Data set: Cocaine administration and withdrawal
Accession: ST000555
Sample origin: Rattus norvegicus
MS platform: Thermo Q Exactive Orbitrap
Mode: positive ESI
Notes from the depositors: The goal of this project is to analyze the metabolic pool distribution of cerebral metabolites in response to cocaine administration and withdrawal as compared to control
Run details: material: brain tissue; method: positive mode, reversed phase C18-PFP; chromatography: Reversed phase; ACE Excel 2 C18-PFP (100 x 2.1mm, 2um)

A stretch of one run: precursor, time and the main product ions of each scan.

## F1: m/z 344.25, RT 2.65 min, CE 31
> 50 %: 327.19

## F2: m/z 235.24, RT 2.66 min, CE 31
> 50 %: 86.12
≤ 15 %: 87.19

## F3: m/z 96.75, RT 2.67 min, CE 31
> 50 %: 69.09 79.08
15–50 %: 55.14
≤ 15 %: 67.07 97.09

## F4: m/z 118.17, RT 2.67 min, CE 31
> 50 %: 72.11

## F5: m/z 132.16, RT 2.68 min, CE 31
> 50 %: 86.15

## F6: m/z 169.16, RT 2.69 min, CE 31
> 50 %: 151.11
15–50 %: 150.19
≤ 15 %: 152.16

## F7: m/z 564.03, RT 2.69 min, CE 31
> 50 %: 312.32 462.18 510.86 543.92 555.21
15–50 %: 237.28 425.32 426.06 462.92 468.08 482.43 502.56 504.77 505.48 528.80 534.64 538.20 539.23 551.65 552.65
≤ 15 %: 361.88 417.09

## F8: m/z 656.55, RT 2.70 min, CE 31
> 50 %: 644.86
15–50 %: 595.39
≤ 15 %: 245.02 416.13 528.18 545.13 546.21 563.14 569.06 569.72 586.76 590.93 623.37 627.78 630.67 636.68 638.52 639.32 643.15 644.09 647.52

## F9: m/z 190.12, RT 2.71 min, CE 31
> 50 %: 171.98
15–50 %: 190.04
≤ 15 %: 144.09 173.08

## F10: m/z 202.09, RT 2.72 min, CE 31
> 50 %: 156.04
15–50 %: 155.14
≤ 15 %: 154.09 157.07 184.00 184.96

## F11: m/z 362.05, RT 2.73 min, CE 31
> 50 %: 344.22

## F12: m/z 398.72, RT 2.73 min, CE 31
> 50 %: 246.09 307.16 352.18 354.19 379.59
15–50 %: 180.21 199.02 200.25 237.22 244.09 308.26 312.35 333.48 338.25 341.94 353.46 364.24 366.16 369.94 371.84 380.49 381.11

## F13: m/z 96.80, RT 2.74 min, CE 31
> 50 %: 55.30 69.18

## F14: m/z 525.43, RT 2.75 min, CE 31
> 50 %: 483.91 511.47
15–50 %: 217.14 245.02 476.63 514.88 515.76
≤ 15 %: 156.18 181.17 319.15 337.61 359.17 395.23 398.30 416.19 427.33 447.15 473.13 474.73 502.40 504.52 512.23

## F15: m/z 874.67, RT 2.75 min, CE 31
> 50 %: 823.24
15–50 %: 664.13 720.72 793.41 817.00 830.27 831.07 836.27 836.96 852.96 853.69 857.18 862.89 863.80
≤ 15 %: 551.54 674.22 691.22 788.32 789.40 817.76 824.28 829.23

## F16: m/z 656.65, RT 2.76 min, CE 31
> 50 %: 644.58
15–50 %: 595.49 643.18 645.26
≤ 15 %: 245.20 319.07 417.30 528.25 546.18 563.24 564.13 569.24 591.01 619.29 622.90 623.72 627.46 637.01 638.66 639.31 647.44 648.08

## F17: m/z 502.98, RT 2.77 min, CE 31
> 50 %: 447.46 451.75
15–50 %: 177.15 205.05 333.13
≤ 15 %: 178.10 206.17 225.18 350.28 446.81 448.83 449.60 452.38 483.87 487.41 488.57 489.38 493.98 494.63

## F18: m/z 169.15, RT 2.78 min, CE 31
> 50 %: 151.13
15–50 %: 150.18
≤ 15 %: 152.11

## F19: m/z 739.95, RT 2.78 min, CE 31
> 50 %: 644.87 674.27
15–50 %: 235.17 263.17 664.26 669.84 681.70 687.36
≤ 15 %: 449.21 569.45 606.28 638.77 644.19 675.49 688.24 692.15 698.68 699.47 701.08 702.07 720.61 726.65

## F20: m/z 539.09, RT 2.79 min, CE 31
> 50 %: 377.21

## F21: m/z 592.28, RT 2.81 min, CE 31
> 50 %: 483.96
15–50 %: 235.17 263.05 448.90 511.55
≤ 15 %: 264.15 426.04 434.65 440.72 457.29 504.11 512.85 515.78 539.70 552.63 559.31 560.18 567.16 569.27 578.21 580.57 582.76

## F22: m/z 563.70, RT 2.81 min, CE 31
> 50 %: 553.29 554.60
15–50 %: 430.05 483.88 550.58
≤ 15 %: 384.15 385.20 402.03 413.07 423.38 431.06 449.32 502.79 513.55 522.68 526.87 535.95 540.25 541.17 543.62 547.07 549.96

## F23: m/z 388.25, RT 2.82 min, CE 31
> 50 %: 371.19

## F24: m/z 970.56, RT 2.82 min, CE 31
> 50 %: 929.47 940.21 943.61 944.35
15–50 %: 893.53 896.89 913.07 916.51 921.03 923.90 924.80 926.37 930.32 936.94 938.00 945.28 946.75 947.70 948.87 954.23 957.50 959.66

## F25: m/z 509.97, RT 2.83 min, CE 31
> 50 %: 454.47 458.83
15–50 %: 177.16 205.03 333.08
≤ 15 %: 178.13 206.14 225.20 274.87 350.36 449.21 450.21 460.20 493.10 493.93 495.54 501.06

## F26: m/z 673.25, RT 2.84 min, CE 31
> 50 %: 253.15 518.04 592.49 630.54 644.10 657.25 664.43
15–50 %: 381.17 480.12 567.57 579.42 616.65 621.54 622.27 644.72 653.30 659.86 662.27 663.78 665.56
≤ 15 %: 509.47 631.44

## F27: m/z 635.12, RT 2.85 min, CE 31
> 50 %: 559.29 596.10
15–50 %: 553.24 592.23 602.01 605.83 610.21 626.10
≤ 15 %: 415.20 483.98 529.21 535.78 560.17 569.11 583.63 587.69 588.43 590.15 597.05 600.74 619.44 621.49

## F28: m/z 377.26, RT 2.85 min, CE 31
> 50 %: 243.11
≤ 15 %: 244.13 359.19 360.29

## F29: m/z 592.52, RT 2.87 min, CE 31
> 50 %: 531.52 559.03 559.66 579.30 583.51
15–50 %: 245.05 483.80 526.94 563.31
≤ 15 %: 217.15 359.09 416.21 528.04 535.14 536.11 545.25 553.38 554.49 566.04 572.85 576.63 578.61

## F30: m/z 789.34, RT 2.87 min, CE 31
> 50 %: 708.16 777.42 778.06
15–50 %: 528.19 536.11 563.20 592.59 674.23 691.17 702.08 725.18 737.86 743.65 744.85 750.99 751.68 771.74
≤ 15 %: 416.15 527.07 546.20 692.32 745.63

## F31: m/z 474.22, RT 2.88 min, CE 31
> 50 %: 346.25 419.83
15–50 %: 337.58 447.54
≤ 15 %: 217.17 245.12 259.34 268.31 282.18 314.76 319.26 323.46 329.25 332.20 347.20 350.38 416.18 427.29 428.00 451.68 458.88 463.43

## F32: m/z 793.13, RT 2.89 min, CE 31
> 50 %: 644.76 740.25 755.27
15–50 %: 377.13 431.21 448.13 681.55 687.43 735.86 739.61 756.01 779.95
≤ 15 %: 378.22 476.23 547.35 646.03 662.35 664.18 736.64 768.19 774.40 781.28

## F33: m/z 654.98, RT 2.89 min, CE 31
> 50 %: 644.87
≤ 15 %: 201.12 278.07 377.27 478.17 483.93 511.45 515.76 552.61 559.25 560.18 567.01 577.20 578.31 595.37 611.47 614.90 623.22 627.61 630.28 638.75 644.23

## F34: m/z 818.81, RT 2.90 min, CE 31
> 50 %: 768.45
15–50 %: 559.13 644.66 645.41 755.42 763.84 793.26 793.99
≤ 15 %: 377.21 460.18 478.17 560.25 577.22 630.24 663.96 664.69 681.43 736.45 756.15 769.93 787.39 805.28

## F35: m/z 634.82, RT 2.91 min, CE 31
> 50 %: 483.87
15–50 %: 377.14 448.10 459.25 476.19 511.67 532.41 547.23 552.76 555.29 566.88 569.27 592.91 595.43 619.49 623.72
≤ 15 %: 214.15 516.05 591.92 610.83 620.30 624.74

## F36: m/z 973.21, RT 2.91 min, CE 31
> 50 %: 928.88 932.44 943.05 946.51 947.30
15–50 %: 899.85 900.84 919.23 922.85 924.75 925.72 929.90 939.82 940.55 943.99 944.86 949.98 957.52 958.68 960.46 961.94 962.65

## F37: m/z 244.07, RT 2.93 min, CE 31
> 50 %: 198.04
≤ 15 %: 199.09 226.91

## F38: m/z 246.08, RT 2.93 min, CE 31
> 50 %: 200.01
≤ 15 %: 199.02 201.01 228.97

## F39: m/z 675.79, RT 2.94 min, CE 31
> 50 %: 235.15 559.34 596.18
15–50 %: 263.07 553.26 601.49 602.28 605.69 610.09 635.15 651.10 664.09
≤ 15 %: 236.25 449.30 483.62 560.36 578.16 592.53 597.37 606.57 641.59 658.47

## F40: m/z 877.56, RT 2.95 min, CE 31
> 50 %: 518.11 693.12 693.76 716.99 726.19 726.81 791.62 792.28 830.74 832.74
15–50 %: 600.06 649.61 665.33 666.06 699.47 783.65 813.36 825.15 840.91 852.51 863.21 864.13

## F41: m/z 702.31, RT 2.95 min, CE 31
> 50 %: 664.86 665.52 666.12
15–50 %: 518.07 649.66 682.30 684.01 687.53
≤ 15 %: 522.91 567.50 592.37 600.66 605.47 631.57 641.46 643.92 661.43 667.10 678.65 684.74 692.96 693.63

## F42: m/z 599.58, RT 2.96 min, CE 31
> 50 %: 568.71
15–50 %: 538.44 586.19 590.44
≤ 15 %: 217.18 245.06 341.19 359.16 416.14 449.25 493.27 528.23 529.53 533.70 534.32 546.14 550.00 561.89 563.06 565.03 570.47 581.96

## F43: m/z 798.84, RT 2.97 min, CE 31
> 50 %: 717.29 786.90
15–50 %: 563.14 607.16 673.29 674.34 691.23 711.34 711.96 717.97 739.22 753.09 754.24 754.97 760.18 783.62 787.66
≤ 15 %: 549.96 675.26 747.22 760.88 781.07

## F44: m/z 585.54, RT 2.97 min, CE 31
> 50 %: 518.09
15–50 %: 345.86 466.60 519.18 520.20 536.78 538.01 540.51 545.01
≤ 15 %: 433.43 443.85 444.70 494.02 521.05 528.48 533.35 541.17 542.68 551.34 554.41 556.60 559.83

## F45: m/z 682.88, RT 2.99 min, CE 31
> 50 %: 235.13 568.58
15–50 %: 263.03 493.15 578.26 599.37 605.35 606.10 612.52 617.05 660.12 673.46
≤ 15 %: 236.18 449.07 550.18 560.20 562.59 611.29 613.19 641.94 648.58 669.32

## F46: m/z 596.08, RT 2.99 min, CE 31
> 50 %: 564.09
15–50 %: 244.98 534.90 582.50 587.01
≤ 15 %: 217.19 359.29 416.11 488.75 528.21 530.41 545.01 546.16 557.67 562.75 563.35 566.93 568.60 569.66 576.08 583.30 586.24

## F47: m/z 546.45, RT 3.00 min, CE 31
> 50 %: 426.79
15–50 %: 235.19 263.06 375.27 425.80 434.64 440.24 448.59 449.29 458.91 495.66 504.06 504.79 510.02 512.71 513.43 533.99
≤ 15 %: 334.14 454.61 491.45 493.17 536.10

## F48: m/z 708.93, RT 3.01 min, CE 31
> 50 %: 237.14 495.24 665.06
15–50 %: 220.13 336.27 496.34 578.31 659.29 670.87 675.62 676.28 679.44 697.05
≤ 15 %: 269.26 337.29 465.27 477.35 579.35 594.40 595.22 655.83 693.46

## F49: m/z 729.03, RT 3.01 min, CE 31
> 50 %: 377.16 559.33 675.73 707.93
15–50 %: 448.09 459.16 476.13 547.18 596.01 596.69 601.99 669.79 670.62 708.60 715.73
≤ 15 %: 332.07 431.09 449.23 553.37 650.93 661.44 671.46

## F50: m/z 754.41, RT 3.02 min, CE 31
> 50 %: 559.44 704.31
15–50 %: 478.17 577.07 670.04 699.97 707.93 708.72
≤ 15 %: 377.31 461.17 549.18 578.17 596.36 601.89 630.16 631.15 648.26 670.88 738.86 739.63 741.24 744.95

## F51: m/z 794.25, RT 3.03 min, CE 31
> 50 %: 712.78 782.36
15–50 %: 546.20 563.33 674.23 691.30 748.38 749.64 756.24 767.82 778.74 783.21
≤ 15 %: 545.41 668.24 673.27 675.13 701.30 707.30 732.41 755.58 759.56 776.36

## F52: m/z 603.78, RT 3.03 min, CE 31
> 50 %: 559.41
15–50 %: 588.08 590.34
≤ 15 %: 201.04 430.08 447.09 478.18 483.81 488.56 503.17 531.25 532.14 553.41 563.65 577.21 578.21 583.25 584.08 589.27 592.12 592.75 595.86

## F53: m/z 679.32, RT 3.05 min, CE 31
> 50 %: 564.02 600.73
15–50 %: 235.17 263.07 606.58 609.38 613.59 655.56 668.69
≤ 15 %: 430.30 449.07 488.63 542.94 557.93 578.37 595.30 599.36 614.32 645.19 656.23 663.35 667.93

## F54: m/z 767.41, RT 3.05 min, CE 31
> 50 %: 756.40
15–50 %: 644.68 663.61 674.34 681.66 727.95 752.16 755.21
≤ 15 %: 512.05 520.95 570.32 570.98 596.11 596.94 645.29 669.93 687.51 694.65 698.86 735.84 736.49 737.13

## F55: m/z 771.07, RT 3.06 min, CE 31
> 50 %: 726.56
15–50 %: 693.26 717.18
≤ 15 %: 452.52 600.05 608.39 609.34 649.57 664.40 683.89 687.29 694.00 695.09 699.23 716.44 717.96 719.53 720.49 721.17 724.35 725.86 748.41

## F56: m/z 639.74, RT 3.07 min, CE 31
> 50 %: 511.80 520.91 559.35 566.89 570.25 571.04 595.61 614.92
15–50 %: 483.93 539.66 552.73 556.28 557.16 561.70 591.14 591.86 592.50 597.45 605.83 611.14 623.20 627.67

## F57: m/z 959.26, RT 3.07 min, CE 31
> 50 %: 763.48 898.33 920.12 920.74
15–50 %: 605.35 645.06 663.55 664.28 755.71 830.55 836.57 853.29 875.25 877.60 887.31 889.00 915.82 919.40 925.18 942.27 943.27 946.06

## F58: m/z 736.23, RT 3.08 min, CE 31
> 50 %: 377.17 568.58 679.23 682.90 717.21
15–50 %: 332.17 378.11 431.29 448.09 476.15 547.26 562.70 569.24 605.43 611.00 660.44 678.25 679.95 682.26 711.67 717.92 723.06

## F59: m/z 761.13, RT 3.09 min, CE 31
> 50 %: 568.68 711.29 717.33
15–50 %: 478.30 559.17 577.25 605.47 679.35 706.66 718.10 748.01
≤ 15 %: 377.35 477.68 560.33 606.24 611.31 630.22 631.15 712.57 745.65 748.80 749.98

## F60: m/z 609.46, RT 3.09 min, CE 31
> 50 %: 568.72
15–50 %: 538.33 559.18 577.19 595.13 599.29 600.03
≤ 15 %: 201.07 426.77 478.17 495.52 532.43 560.19 562.56 565.75 566.54 570.49 578.22 583.16 590.55 597.00 598.55

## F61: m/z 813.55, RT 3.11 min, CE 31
> 50 %: 693.52 726.37
15–50 %: 717.03 727.28 778.39 791.53
≤ 15 %: 389.90 537.52 599.97 649.55 687.44 699.15 717.82 720.34 721.00 758.99 763.32 766.25 766.96 779.38 788.56 790.68

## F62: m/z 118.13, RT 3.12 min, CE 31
> 50 %: 72.07

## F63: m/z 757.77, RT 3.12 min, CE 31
> 50 %: 564.07 707.74 712.69
15–50 %: 478.20 559.22 560.23 577.23 630.24 674.60 744.30
≤ 15 %: 377.25 450.25 542.14 578.19 600.71 606.56 702.92 703.78 706.98 713.63 742.38 745.09
